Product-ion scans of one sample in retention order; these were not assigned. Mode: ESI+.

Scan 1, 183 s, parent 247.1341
**TALL (over 30%)** 174.1157,120.0637
**MEDIUM (10 to 30%)** 175.1183,121.0671,113.0178,100.0566
**SHORT (up to 10%)** 202.1130,197.1139,141.0893,135.0448,132.0657,124.0721,105.0511,91.0345

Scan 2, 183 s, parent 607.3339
**TALL (over 30%)** 230.1024
**MEDIUM (10 to 30%)** 366.2121,365.2090,337.2175,231.1043,217.1208,213.1460,213.0811,155.0663,136.0588,120.0650,86.0760
**SHORT (up to 10%)** 211.1361,185.1514

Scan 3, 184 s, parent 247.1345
**TALL (over 30%)** 174.1148,120.0638
**MEDIUM (10 to 30%)** 197.1159
**SHORT (up to 10%)** 157.0840,156.0752,138.0683,121.0726,114.0221,113.0159,109.0820,107.0280,103.0374,93.0501,85.0183

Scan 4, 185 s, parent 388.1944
**TALL (over 30%)** 369.6628,369.1667,368.6636,361.6592,297.1352,171.1359
**MEDIUM (10 to 30%)** 385.1640,384.6631,362.1562,346.6638,345.6603,320.1414,172.1406,120.0655

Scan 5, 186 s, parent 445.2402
**TALL (over 30%)** 383.2242,245.1179,235.1331,229.1438,217.1231,136.0600
**MEDIUM (10 to 30%)** 399.1996,384.2269,286.1673,263.1280,230.1472,155.0667,127.0700
**SHORT (up to 10%)** 137.0630

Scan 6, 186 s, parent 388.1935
**TALL (over 30%)** 385.1629,368.6659,320.1347,297.1341,171.1362
**MEDIUM (10 to 30%)** 384.6603,375.6563,369.1645,359.6608,347.1699,345.6642,311.1310,197.1173,166.0712

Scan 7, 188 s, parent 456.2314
**TALL (over 30%)** 136.0608
**MEDIUM (10 to 30%)** 439.1913,236.1382,235.1336,120.0627
**SHORT (up to 10%)** 406.2131,405.2112,383.2264,325.6659,292.1194,229.1439,219.1404,217.1187,137.0633

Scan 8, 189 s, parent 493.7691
**TALL (over 30%)** 365.2141,337.2164,245.1203,235.1350,217.1236,136.0586,116.0542
**MEDIUM (10 to 30%)** 399.2039,229.1435,183.1375,155.0680,120.0633,117.0594,86.0775

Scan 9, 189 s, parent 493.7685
**TALL (over 30%)** 399.1967,337.2162,245.1187,235.1319,183.1355,136.0609,116.0527
**MEDIUM (10 to 30%)** 263.1281,252.1216,240.1643,229.1414,217.1224,127.0718,86.0757

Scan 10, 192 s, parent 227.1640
**TALL (over 30%)** 154.1418,114.0742,86.0776
**MEDIUM (10 to 30%)** 200.1726,199.1706,182.1400
**SHORT (up to 10%)** 192.0580,126.0762,125.9489,115.0766,98.0780,97.0570,87.0750,85.0214

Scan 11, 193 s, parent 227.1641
**TALL (over 30%)** 154.1462,114.0738,86.0769
**MEDIUM (10 to 30%)** 182.1432,98.0801
**SHORT (up to 10%)** 211.0826,199.1709,171.0993,134.9881,113.0904,109.0695,99.0824,95.0691,85.0659

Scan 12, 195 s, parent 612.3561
**TALL (over 30%)** 584.3265,583.3275,455.2591,344.1764,245.1026,227.0902,199.1319,171.1349,120.0640,86.0779
**MEDIUM (10 to 30%)** 555.3250,342.1722,199.0935,189.0738

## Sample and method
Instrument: maXis
Time: 72 h anaerobic incubation
Extract: methanol
Medium: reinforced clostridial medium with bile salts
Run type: medium control
Strain: Prevotella histicola F0411
Method: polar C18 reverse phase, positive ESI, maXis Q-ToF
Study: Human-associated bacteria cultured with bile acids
